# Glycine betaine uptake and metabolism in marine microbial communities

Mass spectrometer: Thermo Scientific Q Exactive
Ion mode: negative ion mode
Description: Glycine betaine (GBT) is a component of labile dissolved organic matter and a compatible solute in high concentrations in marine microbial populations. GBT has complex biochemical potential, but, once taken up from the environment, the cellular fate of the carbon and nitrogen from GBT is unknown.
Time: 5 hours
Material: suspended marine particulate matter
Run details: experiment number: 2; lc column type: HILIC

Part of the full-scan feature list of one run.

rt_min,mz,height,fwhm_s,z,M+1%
13.77,150.0661,7.6e5,9,-,-
13.77,96.7135,7.5e5,11,-,-
13.77,157.0509,6.0e5,9,-,-
13.77,210.0588,2.8e5,28,-,-
13.77,84.0078,2.3e5,38,-,-
13.78,95.9509,3.3e5,13,-,-
13.78,100.9589,3.3e5,14,-,-
13.78,81.9519,2.6e5,14,-,-
13.80,174.9365,5.5e5,11,-,-
13.80,198.9267,2.8e5,15,-,-
13.81,130.0399,9.3e5,10,-,-
13.81,90.0085,8.4e5,8,-,-
13.81,314.8766,5.6e5,14,-,-
13.81,227.8039,3.1e5,28,-,-
13.81,505.8556,2.5e5,11,-,-
13.83,124.9538,5.2e5,7,-,-
13.83,96.9322,3.0e5,6,-,-
13.83,97.0293,2.7e5,14,-,-
13.85,97.2049,7.5e5,14,-,-
13.85,218.9046,5.5e5,7,-,-
13.85,137.9396,2.8e5,22,-,-
13.85,96.9851,2.4e5,5,-,-
13.86,88.0027,3.8e5,12,-,-
13.86,198.9182,2.7e5,15,-,-
13.88,143.1066,2.8e5,23,-,-
13.89,60.8694,6.6e5,8,-,-
13.89,61.0269,3.5e5,48,-,-
13.89,227.8003,3.5e5,21,-,-
13.89,254.8943,1.7e5,8,-,-
13.91,152.9166,7.5e5,25,-,-
13.91,97.9648,2.1e5,8,-,-
13.92,232.8740,4.8e5,20,-,-
13.94,205.1592,1.7e5,10,-,-
13.96,61.0173,6.9e5,10,-,-
13.96,96.9772,3.9e5,11,-,-
13.97,92.0241,1.0e6,4,-,-
13.97,145.0509,1.0e6,7,-,-
13.97,68.0129,9.2e5,5,-,-
13.97,82.0286,5.9e5,6,-,-
13.97,105.0446,5.6e5,10,-,-
